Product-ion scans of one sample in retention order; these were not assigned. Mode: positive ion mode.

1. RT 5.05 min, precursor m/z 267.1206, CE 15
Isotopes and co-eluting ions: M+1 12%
Mz = { 101.906, 105.073, 132.091, 133.909, 136.111, 142.080, 151.072, 153.072, 156.917, 168.084, 185.034, 185.096, 209.888, 227.141, 237.106, 255.067, 259.058, 267.119 };
RelativeIntensity = { 0.20, 0.12, 0.24, 0.12, 0.18, 0.14, 0.13, 0.18, 0.15, 0.15, 0.19, 0.28, 0.24, 0.20, 0.20, 0.15, 0.27, 1.00 };

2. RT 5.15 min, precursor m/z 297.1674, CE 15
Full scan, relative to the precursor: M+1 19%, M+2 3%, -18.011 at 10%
Mz = { 119.069, 128.061, 134.084, 140.915, 149.062, 151.056, 166.936, 167.937, 168.927, 180.909, 185.064, 192.023, 192.872, 194.907, 197.130, 227.884, 254.191, 281.183 };
RelativeIntensity = { 0.54, 0.66, 0.88, 0.90, 0.56, 0.86, 1.00, 0.58, 0.56, 0.60, 0.66, 0.80, 0.82, 0.58, 0.60, 0.88, 0.78, 0.80 };

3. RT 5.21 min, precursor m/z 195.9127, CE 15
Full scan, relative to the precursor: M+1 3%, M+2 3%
Mz = { 105.120, 113.882, 118.917, 124.954, 151.915, 154.064, 155.087, 167.036, 181.909 };
RelativeIntensity = { 0.69, 0.59, 0.52, 1.00, 0.79, 0.55, 0.48, 0.55, 0.59 };

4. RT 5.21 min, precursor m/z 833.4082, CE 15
Mz = { 123.064, 239.085, 367.921, 426.183, 428.353, 455.065, 507.191, 567.079, 613.678, 647.670, 653.456, 659.345, 659.968, 725.515, 767.034, 774.914, 799.674, 807.088 };
RelativeIntensity = { 0.43, 0.52, 0.50, 0.76, 0.43, 0.45, 0.55, 0.62, 0.62, 0.55, 0.78, 0.95, 0.45, 0.45, 0.52, 0.50, 0.55, 1.00 };

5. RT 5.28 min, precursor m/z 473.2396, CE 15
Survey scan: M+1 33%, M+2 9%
Mz = { 123.053, 123.128, 129.070, 135.082, 166.084, 173.139, 180.101, 196.053, 215.001, 218.079, 225.167, 234.191, 241.144, 247.165, 250.059, 310.929, 363.863, 418.999 };
RelativeIntensity = { 0.83, 0.72, 0.72, 0.67, 0.63, 0.67, 0.63, 0.63, 0.65, 0.93, 1.00, 0.65, 0.65, 0.98, 0.78, 0.80, 0.67, 0.78 };

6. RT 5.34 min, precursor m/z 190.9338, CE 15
Mz = { 105.036, 105.069, 105.948, 107.049, 110.928, 113.952, 119.085, 128.060, 131.084, 146.094, 147.119, 165.072, 174.099 };
RelativeIntensity = { 0.74, 0.42, 0.42, 1.00, 0.30, 0.26, 0.28, 0.25, 0.26, 0.33, 0.28, 0.42, 0.47 };

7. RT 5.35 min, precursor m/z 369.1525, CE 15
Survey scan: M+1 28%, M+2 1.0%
Mz = { 109.065, 119.897, 135.084, 136.043, 140.995, 144.084, 144.999, 150.916, 238.191, 247.096, 248.827, 262.027, 263.116, 271.092, 280.086, 317.141, 352.103, 369.149 };
RelativeIntensity = { 0.44, 0.38, 0.24, 0.38, 0.25, 0.33, 0.30, 0.32, 1.00, 0.38, 0.37, 0.37, 0.28, 0.45, 0.28, 0.25, 0.28, 0.64 };

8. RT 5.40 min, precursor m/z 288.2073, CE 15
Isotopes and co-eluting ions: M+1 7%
Mz = { 105.072, 113.036, 113.906, 115.056, 144.102, 145.028, 145.098, 145.105, 146.103, 168.069, 170.099, 203.006, 225.096, 228.131, 228.139, 229.130, 230.135, 243.121 };
RelativeIntensity = { 0.46, 0.26, 0.21, 0.28, 1.00, 0.24, 0.20, 0.75, 0.31, 0.20, 0.22, 0.30, 0.30, 0.43, 0.19, 0.18, 0.20, 0.17 };

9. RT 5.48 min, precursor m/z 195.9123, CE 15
Mz = { 104.034, 115.056, 115.962, 116.977, 117.874, 124.087, 132.947, 136.083, 141.928, 142.076, 157.096, 160.076, 165.024, 167.086, 170.870, 177.918, 185.151 };
RelativeIntensity = { 0.94, 0.35, 0.32, 0.52, 0.45, 0.60, 0.44, 0.32, 0.38, 0.66, 0.30, 1.00, 0.38, 0.46, 0.30, 0.40, 0.30 };

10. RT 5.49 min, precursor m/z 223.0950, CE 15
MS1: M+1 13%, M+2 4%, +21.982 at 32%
Mz = { 118.919, 119.061, 123.029, 123.998, 132.905, 133.098, 137.965, 137.991, 149.062, 149.904, 154.076, 159.945, 165.996, 167.918, 178.072, 195.094, 204.997, 205.097 };
RelativeIntensity = { 0.52, 0.48, 0.43, 0.41, 0.84, 0.34, 0.57, 0.64, 0.34, 0.39, 0.48, 0.64, 0.32, 0.45, 0.52, 0.43, 1.00, 0.36 };

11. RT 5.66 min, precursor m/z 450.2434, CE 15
Mz = { 111.098, 117.069, 131.087, 159.076, 166.085, 171.076, 173.080, 200.090, 241.202, 275.163, 277.082, 277.176, 288.127, 298.962, 324.971, 413.262, 419.345, 450.242 };
RelativeIntensity = { 0.09, 0.13, 0.10, 0.10, 0.06, 0.08, 0.08, 0.06, 0.10, 0.35, 0.09, 0.18, 0.07, 0.08, 0.10, 0.06, 0.08, 1.00 };

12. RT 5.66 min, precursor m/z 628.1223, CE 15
Mz = { 110.072, 129.102, 203.944, 298.134, 347.040, 377.720, 385.186, 429.175, 432.982, 439.317, 451.080, 475.690, 498.222, 547.723, 549.435, 553.295, 576.363, 599.240 };
RelativeIntensity = { 0.53, 1.00, 0.55, 0.40, 0.43, 0.49, 0.46, 0.40, 0.53, 0.67, 0.39, 0.39, 0.43, 0.46, 0.51, 0.63, 0.72, 0.52 };

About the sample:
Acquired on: Waters SYNAPT G2-S
